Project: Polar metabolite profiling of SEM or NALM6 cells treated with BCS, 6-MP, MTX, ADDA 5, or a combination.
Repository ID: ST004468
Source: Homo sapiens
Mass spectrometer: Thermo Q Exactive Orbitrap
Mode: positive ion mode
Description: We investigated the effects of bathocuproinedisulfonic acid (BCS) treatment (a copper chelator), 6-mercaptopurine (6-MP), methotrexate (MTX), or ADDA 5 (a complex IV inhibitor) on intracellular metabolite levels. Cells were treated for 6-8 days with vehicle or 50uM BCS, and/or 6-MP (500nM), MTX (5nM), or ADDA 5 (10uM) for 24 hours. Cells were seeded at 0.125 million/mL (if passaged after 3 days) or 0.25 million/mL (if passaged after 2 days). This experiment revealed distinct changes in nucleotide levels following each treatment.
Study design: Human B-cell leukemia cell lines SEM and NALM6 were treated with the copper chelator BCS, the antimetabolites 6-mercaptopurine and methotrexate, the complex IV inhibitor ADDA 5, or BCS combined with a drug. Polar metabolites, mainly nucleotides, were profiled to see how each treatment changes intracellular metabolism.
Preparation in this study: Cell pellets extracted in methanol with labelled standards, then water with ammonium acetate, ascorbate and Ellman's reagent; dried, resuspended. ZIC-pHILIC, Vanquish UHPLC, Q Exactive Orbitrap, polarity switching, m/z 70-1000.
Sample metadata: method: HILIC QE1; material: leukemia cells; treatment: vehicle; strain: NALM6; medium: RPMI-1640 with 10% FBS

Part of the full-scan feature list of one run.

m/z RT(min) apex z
360.113 9.24 1.8e5 -
267.083 9.24 1.8e5 -
166.056 9.24 1.7e5 -
148.054 9.24 1.6e5 -
208.081 9.24 1.6e5 -
166.015 9.24 1.4e5 -
451.050 9.24 1.1e5 -
312.126 9.24 1.0e5 -
429.087 9.24 1.0e5 -
274.091 9.24 9.8e4 -
152.016 9.24 8.5e4 -
91.723 9.24 8.2e4 -
100.063 9.27 7.8e5 -
153.077 9.27 6.6e5 -
124.083 9.27 5.1e5 -
124.082 9.27 4.3e5 -
358.098 9.27 3.0e5 -
166.013 9.27 2.2e5 -
124.050 9.27 2.0e5 -
149.082 9.27 1.7e5 -
154.990 9.27 1.1e5 -
283.078 9.27 1.0e5 -
125.093 9.27 8.8e4 -
136.112 9.27 8.7e4 -
414.006 9.30 4.4e5 -
218.066 9.30 4.0e5 -
420.098 9.30 3.9e5 -
113.023 9.30 3.3e5 -
166.081 9.30 2.8e5 -
309.092 9.30 2.3e5 -
444.044 9.30 2.2e5 -
181.060 9.30 2.1e5 -
427.087 9.30 1.8e5 -
85.028 9.30 1.7e5 -
123.079 9.30 1.7e5 -
356.082 9.30 1.6e5 -
147.029 9.30 1.5e5 -
144.029 9.30 1.4e5 -
445.098 9.30 1.4e5 -
274.055 9.30 1.2e5 -
169.977 9.30 1.1e5 -
290.240 9.30 8.3e4 -
84.044 9.32 7.8e5 -
428.083 9.32 7.2e5 -
258.060 9.32 6.8e5 -
203.066 9.32 6.6e5 -
242.065 9.32 5.8e5 -
446.094 9.32 5.8e5 -
351.103 9.32 5.6e5 -
532.114 9.32 5.1e5 -
257.076 9.32 5.1e5 -
406.059 9.32 5.0e5 -
348.056 9.32 4.9e5 -
305.097 9.32 4.9e5 -
233.026 9.32 4.7e5 -
235.092 9.32 4.5e5 -
268.102 9.32 4.1e5 -
367.050 9.32 3.8e5 -
233.076 9.32 3.7e5 -
224.055 9.32 3.6e5 -
401.104 9.32 3.3e5 -
322.096 9.32 3.2e5 -
252.071 9.32 3.1e5 -
462.054 9.32 3.1e5 -
366.084 9.32 2.8e5 -
348.070 9.32 2.6e5 -
286.055 9.32 2.5e5 -
217.082 9.32 2.5e5 -
323.108 9.32 2.4e5 -
164.103 9.32 2.3e5 -
423.017 9.32 2.3e5 -
349.040 9.32 2.3e5 -
216.050 9.32 2.2e5 -
148.066 9.32 2.1e5 -
209.076 9.32 2.1e5 -
281.098 9.32 2.1e5 -
287.087 9.32 2.0e5 -
347.108 9.32 1.9e5 -
188.055 9.32 1.9e5 -
383.093 9.32 1.8e5 -
233.085 9.32 1.8e5 -
425.053 9.32 1.7e5 -
240.050 9.32 1.7e5 -
433.109 9.32 1.7e5 -
301.066 9.32 1.6e5 -
184.006 9.32 1.6e5 -
170.044 9.32 1.6e5 -
363.103 9.32 1.6e5 -
241.081 9.32 1.5e5 -
157.013 9.32 1.5e5 -
452.103 9.32 1.5e5 -
431.093 9.32 1.5e5 -
312.092 9.32 1.5e5 -
307.113 9.32 1.5e5 -
378.103 9.32 1.4e5 -
227.066 9.32 1.4e5 -
391.097 9.32 1.4e5 -
423.124 9.32 1.4e5 -
282.081 9.32 1.4e5 -
86.096 9.32 1.4e5 -
136.021 9.32 1.3e5 -
377.119 9.32 1.3e5 -
344.059 9.32 1.3e5 -
463.119 9.32 1.3e5 -
350.157 9.32 1.3e5 -
118.050 9.32 1.1e5 -
199.071 9.32 9.6e4 -
965.099 9.35 1.7e5 -
187.071 9.35 1.3e5 -
184.088 9.38 1.3e5 -
757.088 9.46 3.3e5 -
254.087 9.46 3.2e5 -
289.103 9.46 2.1e5 -
349.054 9.46 1.8e5 -
335.108 9.46 1.8e5 -
761.587 9.46 1.3e5 -
380.118 9.46 1.3e5 -
137.046 9.46 1.2e5 -
786.599 9.46 1.2e5 -
203.062 9.46 1.1e5 -
270.060 9.46 1.1e5 -
388.048 9.46 1.0e5 -
251.185 9.46 9.7e4 -
170.081 9.46 9.0e4 -
397.165 9.46 9.0e4 -
177.087 9.48 5.7e5 -
234.060 9.48 5.3e5 -
238.092 9.48 4.2e5 -
195.076 9.48 3.6e5 -
186.039 9.48 3.2e5 -
192.086 9.48 3.2e5 -
290.086 9.48 2.9e5 -
168.065 9.48 2.9e5 -
156.029 9.48 2.7e5 -
185.055 9.48 2.6e5 -
239.066 9.48 2.6e5 -
451.119 9.48 2.4e5 -
177.065 9.48 2.4e5 -
172.060 9.48 2.3e5 -
178.050 9.48 2.2e5 -
405.113 9.48 1.9e5 -
415.119 9.48 1.9e5 -
305.050 9.48 1.8e5 -
356.129 9.48 1.6e5 -
182.045 9.48 1.6e5 -
243.050 9.48 1.6e5 -
337.031 9.48 1.5e5 -
400.072 9.48 1.5e5 -
141.018 9.48 1.5e5 -
252.107 9.48 1.3e5 -
406.097 9.48 1.2e5 -
426.124 9.48 1.2e5 -
454.119 9.48 1.2e5 -
445.978 9.48 1.2e5 -
210.039 9.48 1.1e5 -
147.055 9.48 1.0e5 -
386.119 9.48 8.5e4 -
195.135 9.48 6.4e4 -
197.044 9.48 6.0e4 -
101.071 9.51 7.9e5 -
266.087 9.51 7.6e5 -
304.066 9.51 6.7e5 -
206.066 9.51 6.6e5 -
168.029 9.51 6.4e5 -
236.076 9.51 6.4e5 -
213.048 9.51 6.3e5 -
368.082 9.51 5.7e5 -
146.045 9.51 5.3e5 -
354.103 9.51 5.3e5 -
208.045 9.51 5.1e5 -
264.071 9.51 5.1e5 -
184.082 9.51 4.9e5 -
324.092 9.51 4.8e5 -
190.071 9.51 4.5e5 -
248.076 9.51 4.5e5 -
365.118 9.51 4.4e5 -
114.055 9.51 4.2e5 -
244.045 9.51 4.2e5 -
164.055 9.51 4.1e5 -
285.071 9.51 3.7e5 -
531.156 9.51 3.3e5 -
273.071 9.51 3.3e5 -
160.060 9.51 3.2e5 -
338.119 9.51 3.1e5 -
197.092 9.51 2.9e5 -
444.079 9.51 2.9e5 -
363.054 9.51 2.9e5 -
349.087 9.51 2.7e5 -
213.087 9.51 2.6e5 -
140.034 9.51 2.5e5 -
236.124 9.51 2.5e5 -
155.045 9.51 2.5e5 -
448.120 9.51 2.4e5 -
362.069 9.51 2.4e5 -
225.039 9.51 2.3e5 -
230.027 9.51 2.3e5 -
262.103 9.51 2.2e5 -
306.082 9.51 2.1e5 -
310.076 9.51 2.1e5 -
338.071 9.51 2.1e5 -
277.066 9.51 2.1e5 -
200.055 9.51 1.9e5 -
212.055 9.51 1.8e5 -
152.034 9.51 1.7e5 -
292.066 9.51 1.7e5 -
449.090 9.51 1.6e5 -
345.056 9.51 1.6e5 -
314.050 9.51 1.6e5 -
190.034 9.51 1.5e5 -
364.087 9.51 1.5e5 -
426.068 9.51 1.4e5 -
215.102 9.51 1.4e5 -
272.076 9.51 1.4e5 -
249.119 9.51 1.4e5 -
211.071 9.51 1.4e5 -
424.108 9.51 1.4e5 -
387.103 9.51 1.3e5 -
289.055 9.51 1.3e5 -
152.070 9.51 1.3e5 -
366.103 9.51 1.3e5 -
249.071 9.51 1.3e5 -
361.087 9.51 1.2e5 -
326.107 9.51 1.2e5 -
239.139 9.51 1.1e5 -
317.061 9.51 1.1e5 -
113.034 9.51 1.1e5 -
194.044 9.51 1.1e5 -
124.039 9.51 1.1e5 -
390.102 9.51 1.1e5 -
168.069 9.51 1.1e5 -
396.113 9.51 1.1e5 -
166.097 9.51 1.1e5 -
381.170 9.51 1.1e5 -
144.138 9.51 1.0e5 -
200.184 9.51 1.0e5 -
316.065 9.51 1.0e5 -
151.086 9.51 1.0e5 -
205.060 9.51 1.0e5 -
166.108 9.51 1.0e5 -
393.114 9.51 9.9e4 -
407.129 9.51 9.6e4 -
135.080 9.51 9.4e4 -
387.064 9.51 8.9e4 -
169.060 9.51 8.8e4 -
261.079 9.51 8.7e4 -
169.097 9.51 8.5e4 -
174.128 9.51 8.4e4 -
288.071 9.54 5.7e5 -
224.076 9.54 3.9e5 -
141.040 9.54 3.7e5 -
186.062 9.54 3.6e5 -
355.097 9.54 3.3e5 -
334.076 9.54 3.0e5 -
367.098 9.54 2.9e5 -
254.107 9.54 2.6e5 -
318.080 9.54 2.6e5 -
284.097 9.54 1.6e5 -
381.113 9.54 1.5e5 -
359.070 9.54 1.5e5 -
353.108 9.54 1.3e5 -
219.056 9.54 1.2e5 -
165.066 9.54 1.1e5 -
350.108 9.54 1.1e5 -
419.081 9.54 1.1e5 -
315.082 9.54 1.0e5 -
179.081 9.54 7.9e4 -
214.180 9.54 7.4e4 -
76.039 9.62 5.3e5 -
85.076 9.62 1.9e5 -
136.021 9.62 1.1e5 -
151.050 9.62 8.8e4 -
290.050 9.62 6.1e4 -
302.087 9.62 5.4e4 -
124.082 9.64 6.0e5 -
124.049 9.64 1.5e5 -
237.163 9.64 6.9e4 -
199.144 9.64 6.5e4 -
150.026 9.64 4.9e4 -
335.073 9.70 5.3e5 -
371.129 9.70 2.4e5 -
201.050 9.70 9.8e4 -
357.055 9.70 9.5e4 -
183.040 9.70 7.0e4 -
243.061 9.70 6.5e4 -
537.191 9.70 6.2e4 -
198.039 9.70 5.2e4 -
209.003 9.73 1.7e5 -
332.108 9.73 1.3e5 -
160.097 9.73 5.9e4 -
397.165 9.75 6.1e4 -
115.123 9.78 8.1e4 -
399.049 9.78 6.6e4 -
360.092 9.78 6.1e4 -
161.071 9.78 5.7e4 -
277.103 9.81 6.0e5 -
295.077 9.81 3.3e5 -
438.220 9.81 2.5e5 1
444.379 9.81 2.0e5 -
364.098 9.81 1.8e5 -
461.358 9.81 1.8e5 -
430.108 9.81 1.6e5 -
280.066 9.81 1.1e5 -
258.072 9.81 1.0e5 -
210.196 9.81 9.4e4 -
412.389 9.81 8.9e4 -
410.374 9.81 8.6e4 -
128.070 9.81 8.6e4 -
112.075 9.81 8.5e4 -
212.212 9.81 8.4e4 -
428.384 9.81 8.2e4 -
481.130 9.81 8.0e4 -
290.240 9.81 7.9e4 -
198.149 9.81 7.8e4 -
323.080 9.81 7.7e4 -
248.087 9.81 7.2e4 -
282.132 9.81 7.0e4 -
120.102 9.81 6.7e4 -
135.101 9.81 6.5e4 -
507.259 9.81 6.3e4 -
150.128 9.81 6.2e4 -
72.081 9.81 6.2e4 -
270.148 9.81 6.0e4 -
380.118 9.81 5.9e4 -
305.141 9.81 5.0e4 -
518.256 9.83 3.2e5 1
435.219 9.83 2.3e5 1
159.157 9.83 1.9e5 -
386.162 9.83 1.6e5 -
328.109 9.83 1.5e5 -
179.063 9.83 1.4e5 -
370.167 9.83 1.3e5 -
360.054 9.83 1.2e5 -
394.097 9.83 1.2e5 -
124.098 9.83 1.0e5 -
239.148 9.83 9.1e4 -
548.228 9.83 8.9e4 -
446.104 9.83 8.8e4 -
206.113 9.83 8.1e4 -
459.073 9.83 7.9e4 -
139.086 9.83 7.9e4 -
340.106 9.83 7.5e4 -
279.082 9.83 7.3e4 -
138.091 9.83 7.3e4 -
140.126 9.83 7.0e4 -
407.093 9.83 6.8e4 -
147.091 9.83 6.7e4 -
788.614 9.83 6.7e4 -
222.097 9.83 6.6e4 -
522.251 9.83 6.6e4 -
354.227 9.83 6.5e4 -
786.598 9.83 6.3e4 -
178.159 9.83 6.2e4 -
234.077 9.83 5.2e4 -
250.055 9.83 4.9e4 -
72.068 9.86 1.8e5 -
599.002 9.86 1.1e5 -
722.509 9.86 1.1e5 -
351.045 9.86 9.4e4 -
172.133 9.86 6.0e4 -
159.149 9.86 5.2e4 -
433.331 9.86 4.9e4 -
289.066 9.89 9.1e4 -
503.230 9.89 7.3e4 -
176.139 9.89 6.0e4 -
160.097 9.91 6.0e4 -
407.129 9.91 5.7e4 -
329.061 9.94 2.9e5 -
348.076 9.94 2.8e5 -
385.027 9.94 1.1e5 -
489.084 9.97 6.2e5 1
598.000 9.97 4.5e5 -
484.129 9.97 3.3e5 1
529.141 9.97 1.5e5 -
346.088 9.97 1.4e5 -
467.101 9.97 1.4e5 -
228.050 9.97 1.4e5 -
221.055 9.97 6.8e4 -
319.222 9.97 5.9e4 -
358.124 9.97 5.6e4 -
75.100 9.97 5.6e4 -
345.043 9.97 5.5e4 -
135.055 9.97 5.4e4 -
179.045 9.97 4.8e4 -
194.066 9.97 4.6e4 -
106.050 10.02 4.7e4 -
377.082 10.05 2.4e5 -
362.069 10.05 1.8e5 -
437.091 10.05 1.6e5 -
393.102 10.05 7.7e4 -
169.060 10.05 7.4e4 -
342.043 10.05 6.8e4 -
144.029 10.05 5.5e4 -
151.096 10.05 5.0e4 -
260.185 10.05 4.9e4 -
270.060 10.05 4.6e4 -
261.071 10.08 6.3e5 1
313.066 10.08 5.2e5 -
349.087 10.08 3.4e5 -
389.080 10.08 2.6e5 -
318.093 10.08 1.5e5 -
